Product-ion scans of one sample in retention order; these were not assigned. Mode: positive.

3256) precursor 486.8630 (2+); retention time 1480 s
62.9825 5
78.0389 1
78.0455 1
78.0508 1
78.0596 2
78.0691 1
121.9224 1
121.9459 2
121.9563 1
121.9750 2
128.9537 100
340.8820 12
358.8925 3
380.8740 6
398.8835 1
446.8460 39
464.8583 2
504.8457 2

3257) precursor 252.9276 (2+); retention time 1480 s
51.2055 6
58.5451 6
61.4287 5
62.9826 8
78.0282 5
78.0358 27
78.0412 10
78.0491 31
78.0586 29
78.0639 10
78.0734 8
78.6933 6
80.4869 6
89.9052 6
97.9228 7
108.4992 11
108.5063 10
121.9099 10
121.9239 19
121.9349 16
121.9489 37
121.9684 22
121.9795 12
121.9981 9
122.0202 6
123.0979 6
126.5584 10
128.9537 100
167.7197 5
179.3646 11
194.4837 5
209.9014 10
209.9257 41
212.0331 10
219.1082 7
256.0756 6

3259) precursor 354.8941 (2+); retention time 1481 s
62.9825 6
78.0256 4
78.0303 2
78.0332 2
78.0383 8
78.0461 3
78.0513 4
78.0567 3
78.0621 7
78.0720 3
78.0834 2
93.7606 3
108.1255 2
121.8851 2
121.9032 2
121.9289 9
121.9537 12
121.9630 2
121.9736 9
121.9945 3
126.1107 2
126.1232 2
128.9537 100
145.6647 2
211.4521 5
218.3384 2
218.3658 2
234.9178 7
252.9285 3
274.9101 58
314.8635 3
314.9027 43
337.5811 2
350.3049 2
350.3545 2
354.8952 69

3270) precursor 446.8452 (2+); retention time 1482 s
62.9825 4
128.9536 100
234.9174 4
340.8817 13
358.8922 4
446.8459 71
464.8564 3

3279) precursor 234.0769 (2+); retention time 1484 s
64.8795 2
68.8735 2
78.0259 4
78.0308 5
78.0388 8
78.0434 4
78.0468 4
78.0518 8
78.0571 5
78.0625 8
78.0724 4
88.2476 2
109.4528 3
109.4643 3
112.0737 23
121.9260 9
121.9367 4
121.9524 17
121.9735 12
121.9926 3
128.9536 12
138.4988 2
144.9931 100
163.0040 3
180.9124 3
180.9312 2
209.8434 15
234.0773 95
240.4047 2

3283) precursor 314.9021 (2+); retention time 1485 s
62.9827 4
78.0229 1
78.0280 1
78.0364 3
78.0494 2
78.0549 1
78.0603 3
78.0709 2
108.1259 1
121.9078 1
121.9234 3
121.9498 4
121.9713 4
121.9929 1
126.1337 1
128.9537 100
211.9692 3
234.9180 15
252.9286 2
274.9102 43
301.5185 1
314.9026 26

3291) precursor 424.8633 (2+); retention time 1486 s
54.1863 2
54.1947 2
62.9826 7
72.3893 2
73.5443 2
78.0119 2
78.0228 2
78.0272 3
78.0372 10
78.0473 8
78.0599 11
78.0645 2
78.0723 3
78.1057 2
109.4450 3
109.4574 2
121.9037 4
121.9234 5
121.9335 5
121.9429 3
121.9536 11
121.9674 6
121.9783 4
121.9932 3
128.9537 100
210.2873 12
229.2492 2
234.9175 4
274.9098 2
340.8819 39
354.5768 2
354.6357 2
358.8943 9
380.8744 79
398.8851 19
403.1207 2

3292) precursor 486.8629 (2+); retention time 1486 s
62.9826 5
78.0366 2
78.0505 1
78.0611 2
121.9322 1
121.9473 2
121.9680 1
128.9537 100
209.7598 2
340.8819 12
358.8918 2
380.8744 5
398.8856 1
446.8461 37
464.8571 1
504.8489 2

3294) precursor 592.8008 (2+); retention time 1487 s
62.9826 6
78.0411 2
78.0529 1
78.0623 2
121.9314 2
121.9540 3
121.9723 2
128.9537 100
210.2900 3
446.8466 8
486.8390 9
499.8284 4
552.8107 13
592.8031 57

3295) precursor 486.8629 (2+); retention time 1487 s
62.9825 5
78.0384 2
78.0477 1
78.0599 2
78.0718 1
121.9306 2
121.9473 1
121.9587 1
121.9712 2
128.9537 100
210.2696 1
340.8819 12
358.8920 3
380.8741 5
446.8459 36
464.8506 2
504.8511 2

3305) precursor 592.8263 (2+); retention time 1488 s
62.9825 5
78.0265 1
78.0345 2
78.0400 1
78.0484 3
78.0596 3
78.0700 1
108.3412 1
121.9280 3
121.9442 2
121.9553 2
121.9654 2
121.9769 2
128.9537 100
301.5233 1
446.8462 10
486.8382 12
487.8223 2
499.8283 4
552.8114 14

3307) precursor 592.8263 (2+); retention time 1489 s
62.9825 7
78.0311 2
78.0382 3
78.0430 1
78.0459 1
78.0515 2
78.0556 2
78.0619 3
78.0659 1
78.0714 2
121.9186 1
121.9331 2
121.9468 3
121.9578 2
121.9652 2
121.9778 2
121.9857 1
121.9963 1
128.9537 100
209.7317 1
209.7557 4
446.8458 10
486.8385 11
487.7885 2
499.8297 3
552.8099 12

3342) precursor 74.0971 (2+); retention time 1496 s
74.0972 100
77.9934 4
78.0285 7
78.0396 19
78.0515 20
78.0567 12
78.0601 7
78.0655 10
78.0733 8
78.6880 4
93.7655 6

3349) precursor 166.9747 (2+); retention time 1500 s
74.3173 19
78.0148 19
78.0246 42
78.0289 19
78.0338 46
78.0391 68
78.0434 26
78.0490 84
78.0558 46
78.0602 100
78.0673 25
78.0721 39
78.0802 21
109.1609 23
121.9098 23
121.9197 29
121.9290 94
121.9464 85
121.9582 63
121.9628 62
121.9701 60
121.9803 34
121.9846 26
121.9939 19
127.3254 27
155.3592 21
164.4244 19
168.6664 16

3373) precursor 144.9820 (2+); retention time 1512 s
61.3419 4
62.9299 57
64.1803 4
64.5863 5
66.2565 4
78.0133 5
78.0271 9
78.0352 21
78.0408 12
78.0493 17
78.0540 8
78.0603 22
78.0648 7
78.0707 9
80.1868 5
92.7304 4
108.6368 4
108.6475 5
121.9091 8
121.9248 19
121.9355 13
121.9521 25
121.9662 100
121.9947 9
126.6949 5
126.7049 5
126.7168 5
126.7298 7
144.9831 6
147.2746 5

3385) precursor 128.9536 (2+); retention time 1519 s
54.1904 1
61.9746 3
62.9825 25
77.9809 1
78.0234 1
78.0283 1
78.0302 1
78.0384 3
78.0489 4
78.0531 3
78.0609 3
78.0659 4
78.0727 1
82.3468 1
87.2719 1
94.0912 1
108.5509 1
108.5597 1
118.3261 1
121.4264 1
121.8757 1
121.9061 2
121.9246 3
121.9352 1
121.9448 1
121.9549 4
121.9639 4
121.9697 2
121.9793 2
121.9886 1
126.6244 2
128.9537 100
137.3875 1

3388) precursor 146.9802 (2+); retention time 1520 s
54.1929 11
54.2078 8
64.9281 45
70.8753 8
78.0143 10
78.0240 14
78.0330 17
78.0382 45
78.0471 37
78.0598 48
78.0643 13
78.0706 23
84.2777 8
94.0549 8
108.5040 8
121.9053 11
121.9227 25
121.9332 25
121.9504 71
121.9728 53
121.9871 8
121.9962 18
123.9648 100
124.0419 10
126.5386 11
126.5604 11
151.9204 8
163.4295 14

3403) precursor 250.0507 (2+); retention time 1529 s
54.6329 8
78.0107 7
78.0156 8
78.0253 18
78.0393 37
78.0481 32
78.0553 11
78.0598 50
78.0656 13
78.0717 15
78.0905 9
82.3228 9
94.0563 8
94.0693 9
98.8585 7
108.5082 13
108.5168 7
108.5259 14
121.8788 9
121.9076 16
121.9244 26
121.9357 23
121.9518 62
121.9742 49
121.9974 15
126.5817 11
160.9668 61
179.3801 8
179.4016 11
198.8501 7
213.1283 21
213.1480 8
219.1506 9
250.0510 100

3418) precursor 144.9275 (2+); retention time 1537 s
53.9805 2
62.9299 47
70.2048 2
77.9946 3
78.0185 3
78.0281 4
78.0420 12
78.0465 3
78.0507 10
78.0620 13
78.0736 5
81.3474 3
93.7586 3
93.9144 2
93.9286 3
94.1540 2
99.1241 3
103.9565 3
108.3340 3
108.3484 4
108.3582 4
121.9085 3
121.9196 3
121.9345 15
121.9445 3
121.9663 100
121.9971 3
122.0059 3
126.3691 3
126.3797 4
126.3907 3
144.9276 12
155.0563 2

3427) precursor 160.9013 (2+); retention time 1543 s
54.2082 6
61.2888 6
69.7972 7
76.1505 6
78.0303 12
78.0388 33
78.0440 11
78.0529 36
78.0644 30
78.0748 14
85.5412 6
88.4607 8
89.5670 6
93.8879 10
100.7177 7
108.3127 7
121.9185 8
121.9339 36
121.9514 34
121.9620 18
121.9733 30
121.9956 11
126.3305 11
126.3430 12
142.6250 7
160.9015 100

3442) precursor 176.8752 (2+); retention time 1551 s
54.1940 4
54.2078 5
60.2135 3
64.0590 4
78.0156 6
78.0269 9
78.0369 18
78.0421 8
78.0474 14
78.0528 9
78.0611 24
78.0687 7
78.0737 6
82.0385 4
82.1572 4
93.7296 4
94.6641 4
108.1482 7
115.2875 3
121.9039 7
121.9133 4
121.9248 9
121.9355 14
121.9457 7
121.9561 22
121.9709 16
121.9831 9
121.9966 6
126.1403 7
126.1499 7
147.8253 3
149.0251 3
176.8754 100

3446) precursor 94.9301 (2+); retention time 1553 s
54.0347 29
54.1936 8
54.2065 10
68.0503 100
70.0983 8
78.0147 10
78.0244 19
78.0330 25
78.0386 22
78.0429 16
78.0484 41
78.0529 13
78.0554 15
78.0607 36
78.0722 19
87.2691 11
94.9301 83
96.8586 9
108.3364 10
108.3518 9
108.3614 10

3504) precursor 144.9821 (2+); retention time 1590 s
52.9318 4
62.9298 45
64.7352 3
64.8971 3
75.5441 4
77.8275 4
78.0094 4
78.0169 6
78.0248 6
78.0365 18
78.0412 5
78.0439 5
78.0489 22
78.0543 8
78.0585 15
78.0646 8
78.0730 8
82.2983 3
82.9512 4
83.0170 3
94.0348 5
94.0433 4
108.4787 4
108.4877 4
121.8873 5
121.9257 14
121.9365 6
121.9400 3
121.9493 26
121.9672 100
121.9968 8
126.5193 5
126.5296 5
126.5406 5
144.9823 5
164.2146 4

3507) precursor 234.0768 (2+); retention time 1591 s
54.1962 5
78.0272 10
78.0333 7
78.0368 16
78.0426 13
78.0516 25
78.0560 18
78.0634 20
78.0681 8
78.0744 7
82.3031 4
92.4516 5
93.7579 6
103.5592 5
104.1056 5
108.4885 4
108.4978 7
112.0736 20
113.4890 4
121.3844 5
121.9209 7
121.9276 13
121.9386 14
121.9557 35
121.9646 18
121.9791 21
121.9902 6
122.0004 7
126.5406 8
141.5625 5
144.9930 100
146.8260 5
163.0042 7
213.5214 7
219.0828 6
234.0771 91

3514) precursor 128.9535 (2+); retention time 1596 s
51.8995 3
61.9746 3
62.9825 27
78.0126 4
78.0262 6
78.0341 14
78.0396 6
78.0431 3
78.0475 14
78.0537 7
78.0579 14
78.0642 10
78.0731 5
78.0952 4
85.4777 3
92.0848 4
93.7618 3
94.0609 4
94.0686 4
108.5139 4
121.8796 3
121.9058 8
121.9215 8
121.9325 12
121.9471 21
121.9588 11
121.9683 9
121.9791 12
121.9898 4
121.9977 7
126.5563 7
126.5666 5
126.5778 5
128.9537 100

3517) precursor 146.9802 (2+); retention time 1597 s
51.0804 11
51.3436 11
51.8206 10
64.6916 9
64.9280 66
68.5921 9
71.2838 9
78.0271 33
78.0344 27
78.0400 33
78.0474 38
78.0523 15
78.0578 44
78.0633 17
78.0688 12
78.0730 23
93.2671 10
93.7587 14
93.9446 16
108.3789 14
121.9054 23
121.9290 58
121.9449 29
121.9563 48
121.9764 54
121.9961 20
123.9644 100
126.4034 17

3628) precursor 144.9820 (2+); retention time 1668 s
52.9503 5
62.9298 53
78.0292 10
78.0361 7
78.0414 14
78.0481 17
78.0533 11
78.0633 20
78.0724 12
93.8384 5
100.6231 4
108.2486 6
108.2575 7
121.8687 5
121.9097 10
121.9192 5
121.9317 26
121.9464 9
121.9568 25
121.9665 100
121.9757 25
121.9940 6
126.2674 10
144.9830 6
163.0440 4

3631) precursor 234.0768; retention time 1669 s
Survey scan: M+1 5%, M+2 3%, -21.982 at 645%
77.9928 2
78.0256 4
78.0305 3
78.0353 7
78.0408 6
78.0460 3
78.0511 7
78.0543 6
78.0587 8
78.0634 3
78.0665 7
78.0713 5
93.9290 2
112.0737 18
113.8946 2
121.8855 2
121.9068 4
121.9171 2
121.9263 10
121.9366 3
121.9462 8
121.9572 6
121.9632 8
121.9733 10
121.9869 3
121.9974 3
144.9931 100
163.0035 5
166.9676 2
216.8059 2
220.1600 2
234.0771 96

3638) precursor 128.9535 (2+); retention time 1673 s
54.4310 3
62.9825 21
69.1731 4
78.0129 5
78.0235 6
78.0279 7
78.0330 8
78.0387 18
78.0482 17
78.0560 11
78.0617 15
78.0647 5
78.0688 7
78.0733 4
93.7621 5
93.9296 4
100.7461 4
108.3456 5
108.3635 5
121.8903 4
121.9092 7
121.9280 21
121.9504 26
121.9642 9
121.9746 19
121.9888 8
121.9979 4
126.3705 5
126.3912 6
128.9537 100

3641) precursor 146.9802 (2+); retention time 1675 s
53.7509 9
54.2062 12
64.9281 58
74.3507 9
78.0260 24
78.0375 54
78.0490 47
78.0575 46
78.0713 23
93.9359 11
108.3515 11
108.3597 13
108.3699 15
109.8767 10
121.9034 20
121.9249 52
121.9354 18
121.9470 75
121.9581 22
121.9751 46
121.9926 13
123.9647 100
126.3942 15
126.4096 11

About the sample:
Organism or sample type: Mus musculus
Instrument: Thermo Q Exactive HF hybrid Orbitrap
Material: cultured cells
Treatment: vehicle (control)
Sample: vehicle: Vehicle; chromatography: HILIC; SeQuant ZIC- pHILIC (150 x 2.1mm, 5um)
Project: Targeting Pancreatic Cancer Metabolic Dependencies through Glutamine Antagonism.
